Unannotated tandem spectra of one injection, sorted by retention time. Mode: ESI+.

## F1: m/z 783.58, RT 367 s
mass/charge           Relative intensity
-------------------------------------------
337.2523              64
339.2679              104
355.2630              240
357.2786              999
373.2735              223
375.2886              69

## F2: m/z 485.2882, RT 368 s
mass/charge           Relative intensity
-------------------------------------------
107.0857              12
145.1012              24
147.1168              40
159.1167              13
161.1322              20
199.1480              37
201.1637              14
213.1637              26
301.2161              33
307.2420              27
353.2477              14
421.2733              178
423.2897              30
431.2566              31
449.2679              91
467.2788              275
485.2893              999

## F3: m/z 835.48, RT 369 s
mass/charge           Relative intensity
-------------------------------------------
81.0338               44
445.2033              999
463.2141              124
835.4813              753

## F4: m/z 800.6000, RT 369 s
mass/charge           Relative intensity
-------------------------------------------
337.2522              144
355.2628              556
356.2668              65
357.2780              239
373.2733              483
374.2758              50
375.2826              49
391.2840              87
408.3106              999
409.3144              125
410.3209              114
411.1965              50
465.2137              41

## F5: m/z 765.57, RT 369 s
mass/charge           Relative intensity
-------------------------------------------
337.2522              143
339.2680              125
355.2631              505
356.2659              45
357.2785              999
373.2734              352

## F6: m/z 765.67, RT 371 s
mass/charge           Relative intensity
-------------------------------------------
89.0603               42
133.0857              43
337.2519              176
339.2697              108
355.2628              522
356.2682              40
357.2784              999
373.2737              359

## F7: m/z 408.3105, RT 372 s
mass/charge           Relative intensity
-------------------------------------------
319.2421              41
337.2522              296
355.2628              999
373.2733              654
408.3105              374

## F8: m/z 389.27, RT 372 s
mass/charge           Relative intensity
-------------------------------------------
145.0989              50
147.1145              133
165.1273              42
192.1018              81
218.0809              47
220.0966              91
264.0863              176
307.2415              75
325.2522              726
335.2365              111
343.1658              52
353.2470              268
371.2577              999
389.2689              98

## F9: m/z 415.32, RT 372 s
mass/charge           Relative intensity
-------------------------------------------
81.0704               47
95.0859               51
105.0702              67
119.0857              204
133.1011              104
147.1168              56
175.1481              999
397.3098              572
415.3207              251

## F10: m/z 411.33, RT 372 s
mass/charge           Relative intensity
-------------------------------------------
171.1380              49
172.1413              44
340.2708              105
358.2814              999
376.2878              90

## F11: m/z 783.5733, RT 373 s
mass/charge           Relative intensity
-------------------------------------------
337.2520              86
339.2674              113
355.2628              319
356.2660              55
357.2784              999
373.2734              266
375.2872              72

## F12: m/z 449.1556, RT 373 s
mass/charge           Relative intensity
-------------------------------------------
199.1691              48
200.1724              42
383.0973              118
403.1234              302
408.1284              90
421.1339              493
426.1392              999
444.1499              388

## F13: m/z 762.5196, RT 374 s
mass/charge           Relative intensity
-------------------------------------------
89.0602               156
133.0859              137
177.1120              56
199.1692              999
745.4933              76
762.5201              197

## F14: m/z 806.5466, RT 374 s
mass/charge           Relative intensity
-------------------------------------------
89.0602               153
133.0859              140
177.1121              53
199.1692              999
789.5193              67
806.5461              238

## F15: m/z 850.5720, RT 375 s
mass/charge           Relative intensity
-------------------------------------------
89.0602               164
133.0860              148
177.1121              56
199.1693              999
833.5453              67
850.5724              227

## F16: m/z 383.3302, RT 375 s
mass/charge           Relative intensity
-------------------------------------------
81.0704               89
89.0602               93
95.0863               119
107.0859              51
109.1015              96
121.1014              56
133.0859              61
135.1169              54
147.1170              58
149.1322              50
161.1323              58
187.1480              59
199.1693              117
200.1724              68
215.1805              60
227.1795              53
253.1951              50
255.2104              91
283.2426              54
323.1822              66
365.3200              855
383.3307              999

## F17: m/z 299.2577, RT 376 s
mass/charge           Relative intensity
-------------------------------------------
81.0704               489
83.0861               490
95.0860               463
97.1016               627
107.0858              147
109.1014              314
111.1171              380
121.1015              140
123.1170              325
125.1326              150
133.1012              202
137.1325              167
141.1273              393
155.1429              410
161.1326              169
165.1272              162
179.1433              148
245.2262              665
253.2528              287
263.2365              630
281.2470              365
299.2578              999

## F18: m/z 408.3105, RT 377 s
mass/charge           Relative intensity
-------------------------------------------
319.2416              41
337.2521              275
355.2628              999
373.2733              591
408.3104              334

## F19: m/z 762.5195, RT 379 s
mass/charge           Relative intensity
-------------------------------------------
89.0602               144
133.0859              134
177.1121              57
199.1692              999
745.4936              81
762.5201              219

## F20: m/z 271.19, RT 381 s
mass/charge           Relative intensity
-------------------------------------------
81.0704               301
95.0860               999
109.1015              335
133.1014              40
151.1481              454

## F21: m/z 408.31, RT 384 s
mass/charge           Relative intensity
-------------------------------------------
319.2413              49
337.2521              288
355.2629              999
373.2734              589
408.3107              316

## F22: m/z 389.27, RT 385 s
mass/charge           Relative intensity
-------------------------------------------
145.1011              45
147.1168              112
192.1019              187
199.1693              57
218.0810              92
220.0968              191
248.0914              63
264.0865              366
307.2420              80
325.2524              629
335.2369              134
343.1649              111
353.2471              338
371.2578              999
389.2674              167

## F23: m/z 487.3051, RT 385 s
mass/charge           Relative intensity
-------------------------------------------
303.2315              65
337.2517              40
355.2631              89
377.2465              46
433.2729              99
451.2835              319
469.2943              999
487.3044              642

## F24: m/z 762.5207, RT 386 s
mass/charge           Relative intensity
-------------------------------------------
89.0602               158
133.0859              168
177.1121              60
199.1692              999
325.2161              73
385.2377              48
445.2567              42
745.4945              80
762.5209              220

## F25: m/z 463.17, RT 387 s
mass/charge           Relative intensity
-------------------------------------------
89.0601               60
133.0860              44
139.1115              40
199.1692              45
289.2163              47
397.1126              150
399.1278              53
417.1385              372
422.1444              94
427.3224              70
435.1495              468
440.1548              999
445.3310              103
458.1654              409

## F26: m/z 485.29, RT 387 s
mass/charge           Relative intensity
-------------------------------------------
89.0601               82
133.0860              66
145.1008              44
147.1169              89
149.1321              43
161.1324              108
177.1120              44
199.1487              87
201.1628              47
213.1641              71
215.1791              43
227.2012              40
309.2570              118
313.2733              141
421.2735              378
423.2890              734
425.3158              45
431.2568              51
449.2656              136
467.2798              437
467.3302              165
485.2899              999

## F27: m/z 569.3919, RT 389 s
mass/charge           Relative intensity
-------------------------------------------
89.0602               142
133.0860              127
177.1120              46
199.1692              999

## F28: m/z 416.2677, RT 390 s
mass/charge           Relative intensity
-------------------------------------------
89.0602               245
133.0859              148
151.0964              395
319.2840              999
416.2702              167

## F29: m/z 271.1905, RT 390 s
mass/charge           Relative intensity
-------------------------------------------
81.0704               303
95.0859               999
109.1014              354
151.1481              761
211.1689              43

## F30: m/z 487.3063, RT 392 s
mass/charge           Relative intensity
-------------------------------------------
89.0601               54
133.0858              43
261.1851              44
337.2532              53
355.2629              137
433.2717              87
451.2820              257
469.2940              999
487.3000              342

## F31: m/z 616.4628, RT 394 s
mass/charge           Relative intensity
-------------------------------------------
85.1017               188
87.0445               83
89.0602               999
117.0911              63
131.0703              48
133.0859              861
141.1635              73
177.1119              347
221.1382              103
273.2420              91
283.1747              52
459.2793              226
599.4357              438
616.4625              596

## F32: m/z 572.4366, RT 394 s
mass/charge           Relative intensity
-------------------------------------------
85.1017               167
87.0445               63
89.0602               999
117.0912              44
131.0703              43
133.0859              855
141.1637              67
177.1119              362
221.1381              100
273.2427              63
283.1751              52
327.2004              50
371.2260              47
415.2532              330
555.4095              519
572.4366              499

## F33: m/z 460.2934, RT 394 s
mass/charge           Relative intensity
-------------------------------------------
89.0602               214
133.0859              129
177.1123              45
195.1225              159
363.3100              999
460.2932              71

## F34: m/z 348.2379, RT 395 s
mass/charge           Relative intensity
-------------------------------------------
81.0704               132
95.0859               586
109.1014              176
151.1481              999
211.1691              239
271.1900              590

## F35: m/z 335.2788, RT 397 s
mass/charge           Relative intensity
-------------------------------------------
85.1017               114
89.0602               645
107.0706              68
133.0860              449
151.0965              71
177.1120              98
195.1226              999
335.2789              126

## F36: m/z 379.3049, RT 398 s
mass/charge           Relative intensity
-------------------------------------------
85.1017               179
89.0602               999
133.0860              839
151.0964              74
177.1121              170
195.1226              71
239.1487              848
379.3045              188

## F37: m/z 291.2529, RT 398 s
mass/charge           Relative intensity
-------------------------------------------
85.1017               188
89.0602               999
107.0706              72
133.0860              244
151.0964              899

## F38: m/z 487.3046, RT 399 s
mass/charge           Relative intensity
-------------------------------------------
355.2629              101
433.2733              56
451.2838              153
469.2945              999
487.3040              159

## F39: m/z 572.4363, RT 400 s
mass/charge           Relative intensity
-------------------------------------------
85.1017               195
87.0445               64
89.0602               999
117.0911              68
133.0859              817
141.1638              70
177.1122              333
185.1898              45
221.1384              79
229.2160              120
265.1646              41
273.2418              102
415.2536              237
555.4100              623
572.4366              583

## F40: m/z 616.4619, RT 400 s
mass/charge           Relative intensity
-------------------------------------------
85.1017               186
87.0445               111
89.0602               999
95.0859               51
117.0912              83
131.0706              50
133.0860              839
141.1639              62
175.0960              40
177.1120              391
221.1380              129
229.2160              95
273.2420              97
283.1757              61
419.2615              55
459.2793              164
599.4362              508
616.4631              705

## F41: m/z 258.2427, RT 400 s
mass/charge           Relative intensity
-------------------------------------------
212.2371              27
230.2476              600
240.2319              227
258.2425              999

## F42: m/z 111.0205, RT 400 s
mass/charge           Relative intensity
-------------------------------------------
87.0045               84
88.0047               999
97.0099               753
106.0151              45

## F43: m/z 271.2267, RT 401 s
mass/charge           Relative intensity
-------------------------------------------
81.0704               239
83.0861               215
85.1017               320
95.0859               482
97.1016               317
107.0857              129
109.1015              264
111.1170              210
113.0963              637
121.1012              116
123.1170              156
133.1011              125
135.1169              107
137.1325              118
147.1169              114
151.1481              210
161.1325              154
217.1949              405
225.2209              233
235.2054              306
253.2164              145
271.2238              999

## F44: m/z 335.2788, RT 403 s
mass/charge           Relative intensity
-------------------------------------------
85.1017               207
89.0602               999
107.0704              79
133.0859              540
151.0965              78
177.1120              140
195.1226              749
229.2156              44
335.2788              446

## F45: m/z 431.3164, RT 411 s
mass/charge           Relative intensity
-------------------------------------------
89.0602               101
121.1013              41
133.0859              82
157.1011              44
227.2003              345
253.1948              266
271.2053              999
355.2625              125
413.3046              644
431.3150              490

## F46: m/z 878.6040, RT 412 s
mass/charge           Relative intensity
-------------------------------------------
89.0602               172
133.0859              157
177.1120              56
227.2003              999
861.5765              59
878.6036              232

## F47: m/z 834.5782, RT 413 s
mass/charge           Relative intensity
-------------------------------------------
89.0602               151
133.0859              147
177.1120              60
227.2003              999
817.5505              67
834.5777              256

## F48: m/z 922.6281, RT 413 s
mass/charge           Relative intensity
-------------------------------------------
89.0602               187
133.0859              156
177.1120              63
227.2004              999
905.6028              49
922.6301              241

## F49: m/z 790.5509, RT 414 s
mass/charge           Relative intensity
-------------------------------------------
89.0602               145
133.0859              142
177.1121              56
227.2003              999
773.5247              69
790.5512              207

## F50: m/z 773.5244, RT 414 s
mass/charge           Relative intensity
-------------------------------------------
89.0602               140
133.0859              139
177.1120              47
227.2003              999

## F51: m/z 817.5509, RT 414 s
mass/charge           Relative intensity
-------------------------------------------
89.0602               149
133.0860              137
177.1121              54
227.2004              999

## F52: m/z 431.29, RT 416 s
mass/charge           Relative intensity
-------------------------------------------
87.0445               45
89.0602               278
133.0859              223
177.1119              83
227.2003              999
228.2036              60
253.1946              246
271.2053              903
355.2627              112
413.3045              611

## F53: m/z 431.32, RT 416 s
mass/charge           Relative intensity
-------------------------------------------
89.0602               288
133.0859              222
177.1120              73
227.2003              999
253.1948              243
271.2053              924
355.2625              114
413.3045              619
431.3152              439

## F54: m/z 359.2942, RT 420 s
mass/charge           Relative intensity
-------------------------------------------
81.0704               99
95.0859               151
107.0857              44
109.1014              104
121.1013              110
123.1169              52
135.1168              209
149.1324              219
163.1479              144
177.1635              101
181.1220              65
189.1635              51
195.1378              154
203.1791              52
209.1533              72
227.1994              51
235.1688              50
249.1846              106
263.2001              90
323.2727              111
341.2833              160
359.2939              999

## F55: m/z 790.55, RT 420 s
mass/charge           Relative intensity
-------------------------------------------
89.0602               151
133.0859              134
177.1120              49
227.2004              999
773.5251              65
790.5516              200

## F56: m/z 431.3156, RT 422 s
mass/charge           Relative intensity
-------------------------------------------
89.0602               102
113.0600              47
133.0859              80
227.2003              328
253.1949              180
271.2054              999
355.2629              125
413.3045              634
431.3151              497

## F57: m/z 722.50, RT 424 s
mass/charge           Relative intensity
-------------------------------------------
85.1017               156
87.0446               223
89.0602               867
121.0648              95
131.0704              142
133.0859              874
147.0806              72
165.0909              95
175.0966              113
177.1121              349
191.1066              46
209.1169              47
211.1323              45
221.1376              83
247.2054              220
273.2213              47
283.1745              43
291.2315              395
335.2576              118
579.3369              43
705.4775              517
722.5096              999

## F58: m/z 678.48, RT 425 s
mass/charge           Relative intensity
-------------------------------------------
85.1017               156
87.0446               231
89.0602               933
121.0650              101
131.0703              157
133.0860              935
147.0805              71
165.0910              118
175.0965              102
177.1121              365
191.1067              52
209.1174              62
221.1379              83
235.1320              43
247.2055              237
273.2214              52
283.1746              49
291.2315              459
335.2576              132
535.3113              76
661.4516              634
678.4866              999

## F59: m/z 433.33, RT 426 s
mass/charge           Relative intensity
-------------------------------------------
161.1324              57
255.2105              166
273.2211              999
357.2784              96
415.3203              577
433.3309              527

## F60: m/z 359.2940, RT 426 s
mass/charge           Relative intensity
-------------------------------------------
81.0704               125
95.0860               174
107.0859              50
109.1015              111
121.1013              113
123.1168              52
135.1168              213
149.1325              245
163.1480              149
167.1064              49
177.1637              104
181.1224              66
189.1632              54
195.1377              157
203.1797              58
209.1537              92
235.1688              61
249.1846              104
263.2004              79
323.2730              111
341.2837              144
359.2941              999

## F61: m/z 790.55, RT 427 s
mass/charge           Relative intensity
-------------------------------------------
89.0602               164
133.0860              140
177.1121              58
227.2004              999
773.5254              77
790.5519              232

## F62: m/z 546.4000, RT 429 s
mass/charge           Relative intensity
-------------------------------------------
85.1017               145
87.0446               101
89.0602               660
121.0649              175
131.0702              42
133.0859              723
147.0803              61
165.0909              216
177.1120              271
209.1170              117
221.1377              55
247.2052              216
291.2314              398
315.1796              51
335.2577              154
403.2321              363
529.3729              999
546.4000              453

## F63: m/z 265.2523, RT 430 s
mass/charge           Relative intensity
-------------------------------------------
81.0704               134
83.0861               141
85.1018               25
93.0703               44
95.0860               167
97.1016               158
107.0859              50
109.1014              117
111.1171              88
121.1013              126
123.1170              78
125.1326              28
135.1169              160
137.1325              45
149.1325              125
151.1482              45
163.1481              82
165.1638              38
177.1637              56
191.1794              39
247.2419              455
265.2523              999

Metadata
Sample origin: Homo sapiens
Instrument: Q Exactive
This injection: method: Q Exactive; material: feces
Dataset: AMG SeedGrant
Tags: fecal, American gut, uk gut
